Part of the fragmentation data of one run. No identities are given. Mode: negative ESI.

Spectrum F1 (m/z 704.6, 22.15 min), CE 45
m/z = 704.6, 668.6, 373.9, 267.5, 247.7, 222.2, 124.0, 116.5, 104.0
rel_int = 100, 43, 30, 29, 32, 40, 37, 33, 32

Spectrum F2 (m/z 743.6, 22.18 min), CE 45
m/z = 743.6, 727.2, 474.8, 424.5, 417.6, 319.4, 281.8, 279.6, 271.9, 263.5, 239.9, 231.2, 219.7, 205.4, 180.7, 174.6, 171.6, 138.4, 110.2
rel_int = 100, 50, 42, 47, 38, 38, 39, 39, 34, 41, 47, 41, 33, 40, 33, 42, 39, 43, 33

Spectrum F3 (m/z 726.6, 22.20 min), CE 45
m/z = 680.6, 501.6, 459.1, 458.2, 454.9, 449.6, 326.2, 298.5, 293.4, 259.0, 228.4, 218.4, 207.1, 190.8, 178.9, 175.7, 174.8, 168.8, 133.9, 114.9, 108.1
rel_int = 100, 11, 12, 11, 11, 11, 11, 11, 14, 13, 12, 14, 11, 12, 11, 13, 13, 12, 12, 12, 12

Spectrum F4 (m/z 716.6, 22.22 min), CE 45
m/z = 716.6, 681.6, 680.6, 455.7, 419.2, 338.3, 294.2, 275.5, 212.0, 206.3, 148.0, 135.7, 121.6, 118.9, 118.0
rel_int = 100, 17, 35, 12, 12, 12, 10, 13, 15, 11, 12, 12, 13, 13, 13

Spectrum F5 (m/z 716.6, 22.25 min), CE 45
m/z = 716.6, 681.6, 680.6, 669.6, 546.9, 517.6, 506.6, 394.3, 373.9, 361.4, 347.6, 328.4, 297.9, 285.9, 282.6, 282.0, 255.2, 219.0, 129.4, 103.7
rel_int = 100, 16, 59, 31, 14, 12, 13, 13, 13, 13, 15, 15, 14, 13, 12, 14, 13, 13, 15, 13

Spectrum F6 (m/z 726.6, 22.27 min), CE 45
m/z = 680.6, 448.0, 315.2, 293.0, 291.5, 290.8, 230.9, 170.8, 142.2, 105.4, 102.7
rel_int = 100, 12, 11, 12, 12, 10, 11, 11, 10, 11, 12

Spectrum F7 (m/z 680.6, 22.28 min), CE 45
m/z = 680.6, 641.3, 524.3, 425.4, 338.5, 334.6, 296.5, 293.0, 278.2, 225.7, 187.8, 171.3, 141.2, 119.4, 103.9
rel_int = 100, 7, 7, 7, 5, 6, 6, 6, 7, 6, 6, 6, 6, 6, 6

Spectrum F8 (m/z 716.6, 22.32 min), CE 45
m/z = 716.6, 695.9, 681.6, 680.6, 669.6, 582.5, 565.8, 508.9, 387.0, 367.9, 362.7, 332.1, 261.9, 237.5, 226.3, 195.7, 124.7, 103.5
rel_int = 100, 36, 46, 78, 49, 40, 39, 39, 37, 36, 42, 36, 34, 35, 34, 40, 34, 37

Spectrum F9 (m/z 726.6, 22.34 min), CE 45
m/z = 680.6, 433.9, 352.6, 351.8, 348.3, 290.1, 233.2, 208.7, 187.8, 112.5, 110.9, 107.9
rel_int = 100, 20, 23, 22, 20, 21, 21, 20, 22, 22, 25, 21

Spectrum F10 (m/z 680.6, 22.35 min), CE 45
m/z = 680.6, 640.9, 605.4, 562.5, 522.3, 461.4, 383.4, 252.1, 194.9, 173.4, 140.5, 136.4, 127.1, 118.9
rel_int = 100, 19, 17, 15, 23, 19, 21, 22, 17, 17, 16, 19, 17, 19

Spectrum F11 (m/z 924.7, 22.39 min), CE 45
m/z = 924.7, 878.7, 632.5, 467.6, 342.3, 305.7, 303.1, 300.1, 293.2, 279.2, 246.2, 127.7, 120.9, 113.1, 110.6, 103.6
rel_int = 37, 100, 24, 26, 26, 27, 26, 25, 30, 71, 27, 27, 23, 25, 24, 28

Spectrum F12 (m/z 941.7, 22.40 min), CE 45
m/z = 910.7, 787.6, 786.9, 703.3, 593.1, 459.6, 452.2, 447.0, 314.6, 290.2, 265.5, 263.2, 244.7, 234.3, 169.6, 155.8, 155.3, 138.7, 116.3, 110.8
rel_int = 91, 91, 83, 86, 86, 91, 79, 86, 82, 83, 88, 83, 77, 72, 81, 82, 83, 100, 81, 74

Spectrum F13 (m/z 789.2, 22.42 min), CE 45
m/z = 789.2, 712.6, 487.5, 449.8, 373.6, 360.5, 356.3, 293.6, 278.8, 236.0, 224.1, 134.2, 121.8
rel_int = 100, 11, 10, 12, 11, 10, 9, 10, 13, 11, 10, 9, 10

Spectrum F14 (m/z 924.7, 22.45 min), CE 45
m/z = 878.7, 447.8, 438.2, 434.7, 344.6, 331.9, 282.6, 272.7, 250.7, 202.1, 167.4, 161.9, 141.6, 137.8, 114.3, 107.8
rel_int = 100, 61, 77, 89, 78, 72, 65, 65, 91, 73, 71, 71, 64, 81, 68, 63

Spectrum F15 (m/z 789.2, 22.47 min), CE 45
m/z = 789.2, 766.8, 560.0, 484.9, 474.4, 372.0, 332.7, 302.8, 149.8, 143.9, 122.4, 115.4
rel_int = 100, 12, 10, 10, 10, 11, 11, 11, 12, 11, 12, 10

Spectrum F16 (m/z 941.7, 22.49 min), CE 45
m/z = 909.4, 905.4, 857.4, 711.6, 266.3, 220.4, 216.9, 176.2, 175.9, 169.6, 134.2, 116.8, 110.8
rel_int = 71, 66, 75, 88, 69, 73, 100, 81, 69, 77, 70, 72, 69

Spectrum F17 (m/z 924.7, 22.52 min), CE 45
m/z = 878.7, 734.1, 533.3, 356.7, 287.4, 270.6, 249.7, 224.1, 127.8, 126.0, 102.3
rel_int = 100, 69, 66, 69, 62, 82, 65, 71, 65, 65, 65

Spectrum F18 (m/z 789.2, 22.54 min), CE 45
m/z = 789.2, 779.1, 745.2, 549.4, 492.3, 319.5, 319.5, 297.3, 238.3, 221.8, 159.2, 157.9, 143.2, 140.5, 136.9, 135.3, 128.9, 127.1, 126.5, 124.9, 115.0, 109.7
rel_int = 100, 10, 11, 12, 11, 9, 9, 10, 10, 11, 10, 10, 8, 11, 9, 11, 11, 10, 9, 12, 9, 10

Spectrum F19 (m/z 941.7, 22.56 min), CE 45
m/z = 927.8, 684.8, 669.0, 547.5, 520.1, 491.1, 364.8, 339.2, 336.4, 283.4, 224.0, 193.1, 192.4, 190.0, 185.7, 153.2, 148.8, 148.7, 141.3, 128.4, 115.4, 107.4
rel_int = 88, 84, 92, 89, 91, 96, 92, 80, 96, 88, 86, 100, 86, 94, 92, 92, 80, 98, 90, 82, 93, 95

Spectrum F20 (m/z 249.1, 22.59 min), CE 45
m/z = 249.1, 219.0, 186.1, 158.0, 120.6, 108.6
rel_int = 91, 88, 81, 91, 96, 100

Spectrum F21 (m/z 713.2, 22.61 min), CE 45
m/z = 713.2, 669.2, 560.0, 374.3, 345.0, 321.8, 238.1, 225.6, 179.4, 162.3, 160.9, 143.5, 137.9, 132.2, 104.7
rel_int = 100, 45, 31, 30, 28, 27, 32, 32, 29, 27, 25, 30, 27, 32, 31

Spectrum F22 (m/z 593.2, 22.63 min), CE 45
m/z = 593.2, 354.9, 339.4, 247.8, 222.4, 217.7, 193.2, 159.2, 146.4, 115.1, 102.7, 102.2, 101.7
rel_int = 100, 30, 26, 35, 25, 25, 29, 27, 30, 28, 29, 23, 24

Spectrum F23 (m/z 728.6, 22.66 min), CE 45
m/z = 682.6, 661.1, 459.5, 436.0, 426.4, 365.8, 343.3, 311.1, 310.4, 214.0, 206.7, 180.6, 166.2, 139.9, 110.5, 103.3
rel_int = 100, 6, 6, 5, 7, 6, 5, 6, 5, 6, 5, 5, 7, 5, 6, 5

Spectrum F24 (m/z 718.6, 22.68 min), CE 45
m/z = 718.6, 682.6, 656.7, 416.0, 273.9, 273.3, 267.3, 242.3, 238.1, 224.7, 220.7, 183.6, 165.6, 162.4, 149.8, 145.1, 129.3, 122.3, 115.9
rel_int = 100, 43, 8, 9, 8, 8, 8, 8, 8, 8, 10, 8, 8, 7, 7, 7, 8, 8, 8

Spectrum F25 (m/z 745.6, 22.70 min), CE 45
m/z = 745.6, 654.9, 516.1, 436.4, 394.7, 381.5, 351.1, 316.8, 273.1, 265.5, 247.6, 191.0, 166.8, 145.1, 143.9, 128.9, 117.8, 114.9, 113.4
rel_int = 100, 18, 15, 16, 18, 16, 20, 17, 15, 18, 15, 16, 15, 16, 16, 15, 17, 14, 14

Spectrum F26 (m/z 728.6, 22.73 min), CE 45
m/z = 682.6, 508.1, 440.7, 426.4, 383.3, 335.6, 302.6, 231.0, 223.9, 184.5, 184.4, 176.7, 171.2, 170.8, 143.7, 140.3, 101.3
rel_int = 100, 4, 4, 6, 6, 4, 4, 5, 4, 4, 4, 5, 4, 4, 4, 4, 5

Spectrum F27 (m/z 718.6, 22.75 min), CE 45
m/z = 718.6, 683.6, 682.6, 680.9, 606.0, 456.4, 383.3, 373.9, 296.6, 263.0, 240.7, 216.8, 209.7, 157.4, 155.5, 151.4, 122.9, 121.6, 116.8, 115.6
rel_int = 100, 22, 66, 8, 8, 9, 11, 9, 8, 9, 9, 7, 8, 9, 7, 8, 8, 8, 9, 8

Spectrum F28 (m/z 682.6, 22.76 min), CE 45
m/z = 682.6, 547.0, 523.3, 474.0, 426.4, 396.5, 383.4, 337.5, 337.3, 325.0, 313.3, 277.2, 180.9, 163.2, 143.2, 140.1, 129.6, 112.6
rel_int = 100, 4, 3, 3, 5, 3, 8, 3, 4, 4, 4, 3, 3, 3, 4, 3, 3, 4

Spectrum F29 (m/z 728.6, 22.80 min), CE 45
m/z = 682.6, 639.7, 579.3, 570.9, 464.3, 442.6, 436.7, 410.7, 393.5, 337.2, 313.2, 228.3, 184.9, 177.7, 175.6, 171.2, 165.1, 135.6, 100.0
rel_int = 100, 5, 5, 5, 6, 6, 7, 7, 6, 6, 6, 6, 6, 7, 5, 6, 6, 6, 5

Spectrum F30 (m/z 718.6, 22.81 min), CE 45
m/z = 718.6, 683.6, 682.6, 439.6, 394.8, 389.2, 339.2, 334.9, 320.6, 242.7, 231.9, 171.5, 168.1, 124.7, 124.5, 121.1, 114.5, 112.1
rel_int = 100, 15, 27, 13, 12, 10, 11, 12, 11, 11, 14, 14, 11, 12, 11, 11, 10, 12

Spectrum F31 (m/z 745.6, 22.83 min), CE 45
m/z = 745.6, 665.8, 617.2, 528.8, 480.4, 359.7, 359.2, 284.7, 254.9, 247.7, 227.2, 218.8, 195.7, 150.9, 147.4, 122.8, 121.2, 119.3, 108.8
rel_int = 100, 44, 50, 52, 45, 45, 55, 47, 54, 56, 53, 52, 39, 50, 46, 40, 56, 41, 56

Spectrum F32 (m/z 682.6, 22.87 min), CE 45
m/z = 682.6, 440.5, 372.7, 253.5, 241.0, 235.0, 227.2, 210.2, 209.1, 186.2, 184.6, 161.2, 150.7, 132.8, 128.2, 111.7
rel_int = 100, 8, 8, 8, 8, 11, 8, 8, 7, 8, 8, 8, 10, 9, 9, 7

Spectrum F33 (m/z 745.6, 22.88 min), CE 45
m/z = 682.3, 622.3, 591.6, 578.4, 491.4, 345.2, 245.4, 196.4, 152.0, 146.3, 134.6, 126.1, 123.7
rel_int = 92, 92, 100, 98, 86, 98, 88, 73, 97, 80, 92, 82, 85

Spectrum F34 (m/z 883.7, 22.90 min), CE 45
m/z = 883.7, 809.3, 586.6, 435.5, 385.3, 359.5, 357.6, 344.8, 268.9, 245.6, 224.4, 213.7, 206.5, 184.0, 178.5, 176.3, 176.0, 165.0, 156.5, 148.4, 134.6, 109.9
rel_int = 100, 69, 63, 65, 74, 78, 75, 63, 62, 59, 60, 72, 84, 60, 60, 60, 60, 60, 64, 65, 63, 74

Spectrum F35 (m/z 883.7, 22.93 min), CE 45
m/z = 883.7, 881.2, 784.0, 735.3, 624.0, 618.2, 410.6, 347.3, 284.7, 240.5, 229.9, 228.5, 175.2, 169.4, 146.1, 144.2, 142.3, 140.2, 121.1, 114.4, 104.4, 100.8
rel_int = 100, 50, 36, 35, 36, 35, 34, 32, 36, 34, 36, 34, 38, 35, 36, 33, 38, 30, 30, 36, 41, 34

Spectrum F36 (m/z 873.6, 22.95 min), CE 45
m/z = 873.6, 812.6, 729.5, 505.1, 453.9, 409.2, 400.0, 285.5, 271.3, 236.1, 220.9, 201.5, 181.6, 181.1, 149.4, 129.2, 114.7, 113.3, 102.4
rel_int = 100, 65, 58, 49, 56, 57, 59, 49, 61, 52, 62, 47, 56, 50, 46, 64, 58, 56, 51

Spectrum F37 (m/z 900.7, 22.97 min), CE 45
m/z = 883.2, 880.5, 854.7, 735.0, 712.4, 699.1, 616.9, 535.9, 463.4, 382.0, 333.5, 277.3, 241.2, 185.9, 137.8, 132.4, 117.1, 109.5
rel_int = 53, 52, 100, 51, 50, 50, 59, 54, 50, 52, 49, 50, 51, 56, 56, 49, 49, 54

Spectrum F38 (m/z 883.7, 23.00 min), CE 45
m/z = 883.7, 881.2, 765.8, 511.8, 439.5, 352.4, 277.3, 239.9, 239.0, 191.5, 170.8, 134.3, 129.9, 121.4, 111.4, 109.1, 102.9
rel_int = 66, 100, 43, 38, 48, 37, 37, 37, 38, 39, 42, 33, 45, 33, 39, 34, 32

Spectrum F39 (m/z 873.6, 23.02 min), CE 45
m/z = 768.1, 534.9, 373.1, 293.5, 263.1, 259.8, 229.0, 228.3, 212.6, 138.3, 132.5, 109.3, 103.5
rel_int = 83, 100, 79, 80, 80, 89, 87, 71, 86, 86, 73, 75, 81

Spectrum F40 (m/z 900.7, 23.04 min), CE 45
m/z = 876.1, 875.6, 861.1, 855.8, 854.7, 726.5, 581.0, 473.3, 302.1, 244.7, 196.7, 165.3, 155.9, 146.6, 145.9, 134.0, 121.5, 113.3, 111.3, 105.7, 104.3, 101.0
rel_int = 60, 56, 55, 61, 100, 55, 71, 58, 52, 55, 51, 51, 52, 63, 51, 55, 63, 58, 64, 57, 53, 55

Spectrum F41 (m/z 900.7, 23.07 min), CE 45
m/z = 809.1, 739.0, 421.6, 192.3, 181.8, 161.5, 126.6, 118.6, 110.6
rel_int = 80, 100, 95, 80, 90, 85, 77, 81, 75

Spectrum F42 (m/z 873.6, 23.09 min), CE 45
m/z = 860.1, 799.6, 781.5, 585.8, 576.5, 569.1, 522.8, 497.3, 478.0, 322.1, 278.3, 215.1, 200.6, 182.0, 171.0, 160.2, 157.4, 145.3, 133.6, 112.5, 102.5
rel_int = 85, 98, 82, 93, 100, 95, 87, 83, 92, 95, 81, 85, 83, 97, 96, 90, 83, 85, 94, 83, 85

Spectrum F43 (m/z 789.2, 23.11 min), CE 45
m/z = 789.2, 547.0, 541.3, 447.8, 405.9, 322.4, 315.7, 276.4, 250.6, 224.0, 213.8, 199.5, 186.9, 179.0, 174.7, 155.5, 151.1, 139.4, 136.4
rel_int = 100, 12, 14, 12, 15, 13, 14, 13, 14, 17, 13, 13, 16, 12, 12, 13, 13, 12, 12

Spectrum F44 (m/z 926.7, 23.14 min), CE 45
m/z = 880.7, 865.3, 713.6, 546.2, 542.8, 338.6, 334.4, 333.7, 315.8, 276.0, 203.2, 183.7, 148.8, 143.5, 140.9, 122.6, 100.5
rel_int = 100, 20, 23, 23, 18, 22, 20, 21, 24, 24, 26, 25, 22, 22, 25, 25, 25

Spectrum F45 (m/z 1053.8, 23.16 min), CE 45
m/z = 1053.8, 1019.4, 623.5, 619.5, 585.1, 380.3, 297.2, 279.2, 236.0, 233.1, 150.5, 137.9, 137.7, 114.7
rel_int = 100, 24, 26, 27, 24, 22, 27, 52, 24, 23, 22, 23, 22, 26

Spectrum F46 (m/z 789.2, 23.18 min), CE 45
m/z = 789.2, 667.2, 535.2, 523.1, 397.3, 387.2, 336.4, 316.1, 315.5, 245.2, 193.4, 169.4, 169.3, 118.4, 110.6, 106.6, 103.6
rel_int = 100, 13, 14, 15, 15, 13, 11, 15, 12, 14, 11, 12, 12, 11, 12, 12, 12

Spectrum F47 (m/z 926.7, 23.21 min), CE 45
m/z = 926.7, 898.0, 897.9, 880.7, 681.8, 618.4, 583.8, 555.5, 541.0, 517.9, 284.2, 185.5, 159.6, 151.2, 113.1, 104.1
rel_int = 33, 24, 25, 100, 30, 29, 30, 33, 31, 33, 29, 26, 28, 28, 24, 27

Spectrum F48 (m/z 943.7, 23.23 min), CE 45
m/z = 924.0, 723.3, 668.8, 461.8, 447.0, 434.8, 374.6, 330.7, 302.2, 196.2, 191.7, 191.0, 156.0
rel_int = 69, 71, 100, 73, 65, 67, 59, 68, 67, 63, 70, 55, 50

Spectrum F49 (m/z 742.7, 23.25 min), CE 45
m/z = 743.0, 696.6, 583.6, 545.0, 544.6, 374.4, 343.7, 334.0, 305.1, 257.3, 214.9, 213.3, 163.0, 152.7, 143.5, 128.3, 118.9, 113.4, 109.8, 105.7, 100.3
rel_int = 26, 100, 33, 25, 29, 25, 25, 32, 27, 29, 27, 25, 29, 26, 28, 27, 26, 28, 26, 26, 25

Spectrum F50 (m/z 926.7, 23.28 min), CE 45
m/z = 880.7, 658.4, 650.3, 648.5, 597.8, 538.4, 503.2, 333.4, 271.2, 261.4, 239.7, 196.5, 181.4, 179.3, 177.3, 166.0, 137.7, 131.2, 122.9, 119.1, 105.2
rel_int = 100, 46, 50, 52, 54, 52, 50, 63, 47, 60, 52, 46, 49, 49, 43, 48, 55, 50, 49, 55, 48

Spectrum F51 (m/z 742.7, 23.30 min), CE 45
m/z = 696.7, 660.5, 519.1, 476.5, 398.7, 290.5, 284.9, 253.1, 224.2, 207.2, 179.7, 159.9, 102.3, 101.1
rel_int = 100, 36, 29, 28, 32, 31, 42, 32, 32, 31, 32, 35, 30, 32

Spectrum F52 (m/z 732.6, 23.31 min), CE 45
m/z = 732.6, 723.1, 696.7, 588.2, 569.1, 550.9, 507.1, 370.9, 308.5, 218.1, 210.6, 206.2, 199.9, 196.3, 188.1, 184.6, 136.4, 129.9, 127.7, 119.5, 109.0, 107.4
rel_int = 100, 33, 37, 33, 32, 30, 30, 30, 35, 30, 37, 32, 33, 34, 33, 33, 34, 29, 40, 37, 36, 32

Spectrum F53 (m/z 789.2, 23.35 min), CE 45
m/z = 789.2, 303.4, 295.9, 234.0, 228.5, 225.5, 220.2, 185.1, 134.9, 114.5, 106.9
rel_int = 100, 12, 11, 11, 10, 11, 9, 9, 10, 10, 10

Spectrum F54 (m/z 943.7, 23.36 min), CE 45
m/z = 735.2, 660.6, 348.6, 260.8, 254.6, 216.1, 191.9, 147.8, 144.5, 109.2
rel_int = 70, 84, 88, 71, 73, 100, 84, 73, 71, 81

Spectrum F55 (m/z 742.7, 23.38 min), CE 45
m/z = 714.8, 696.7, 441.9, 300.2, 169.1, 168.8, 160.0, 153.1, 127.3, 109.1
rel_int = 90, 100, 94, 87, 89, 78, 75, 100, 81, 77

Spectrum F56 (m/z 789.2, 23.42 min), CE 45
m/z = 789.2, 707.8, 650.1, 539.3, 327.4, 221.8, 137.4, 124.1, 123.9, 115.9, 111.5, 107.6, 104.1
rel_int = 100, 15, 13, 11, 13, 13, 12, 10, 13, 11, 13, 11, 14

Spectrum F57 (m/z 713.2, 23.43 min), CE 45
m/z = 713.2, 669.2, 661.9, 505.6, 473.4, 472.7, 430.7, 426.4, 280.9, 224.6, 200.1, 173.1, 170.1, 156.8, 136.5, 125.0, 123.6, 111.3, 107.3, 103.2
rel_int = 100, 42, 30, 29, 24, 24, 25, 26, 26, 26, 26, 24, 28, 23, 38, 27, 26, 28, 30, 26

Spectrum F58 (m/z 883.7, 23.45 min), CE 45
m/z = 831.4, 540.8, 501.2, 467.2, 414.7, 402.5, 303.0, 295.3, 193.2, 151.9, 148.2, 137.1, 130.8, 114.4, 109.1
rel_int = 77, 75, 87, 100, 79, 84, 88, 81, 76, 68, 71, 90, 72, 78, 85

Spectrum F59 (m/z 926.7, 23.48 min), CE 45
m/z = 847.4, 745.0, 576.1, 346.5, 323.2, 291.2, 213.7, 208.5, 199.6, 165.0, 156.8, 155.4, 153.7, 149.8, 128.2, 126.9
rel_int = 85, 98, 94, 98, 95, 85, 87, 79, 82, 99, 89, 88, 85, 88, 87, 100

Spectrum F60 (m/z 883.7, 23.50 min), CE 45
m/z = 602.2, 465.9, 448.2, 379.5, 371.3, 269.8, 242.0, 187.5, 165.8, 111.8
rel_int = 73, 75, 72, 83, 78, 77, 100, 77, 78, 80

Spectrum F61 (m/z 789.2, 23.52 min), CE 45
m/z = 789.2, 438.6, 371.2, 292.5, 233.9, 228.5, 221.9, 205.2, 195.2, 168.2, 152.4, 141.6, 136.2, 131.2, 118.1, 112.5
rel_int = 100, 13, 14, 13, 13, 13, 14, 15, 12, 11, 11, 11, 12, 12, 11, 12

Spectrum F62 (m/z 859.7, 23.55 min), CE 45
m/z = 859.7, 647.0, 624.6, 549.7, 549.2, 467.2, 453.5, 343.1, 326.7, 293.2, 256.3, 239.6, 174.4, 163.6, 155.1, 151.0, 141.6, 123.2, 115.1, 112.7, 107.5, 101.8
rel_int = 100, 28, 30, 31, 32, 34, 30, 27, 30, 32, 29, 30, 29, 30, 30, 33, 33, 30, 34, 31, 34, 28

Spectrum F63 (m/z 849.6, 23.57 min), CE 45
m/z = 849.6, 538.6, 387.0, 361.5, 317.0, 242.4, 219.1, 209.0, 173.9, 147.2, 137.5, 108.4, 107.5
rel_int = 100, 69, 53, 56, 53, 57, 55, 50, 54, 50, 53, 51, 54

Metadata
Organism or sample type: Hevea pauciflora
MS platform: Thermo LTQ XL
Study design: Latex lipidomes of six Hevea species and varieties were compared to find lipid differences that may underlie latex properties. H. brasiliensis was compared with related Hevea species, using three biological replicates per sample.
Method: negative mode, reversed phase C18
Material: latex
Sample: chromatography: Reversed phase; CERI L-column3 C18 Metal-Free column (100 x 2mm, 2µm); sample source: Latex; species: H. pauciflora
Project: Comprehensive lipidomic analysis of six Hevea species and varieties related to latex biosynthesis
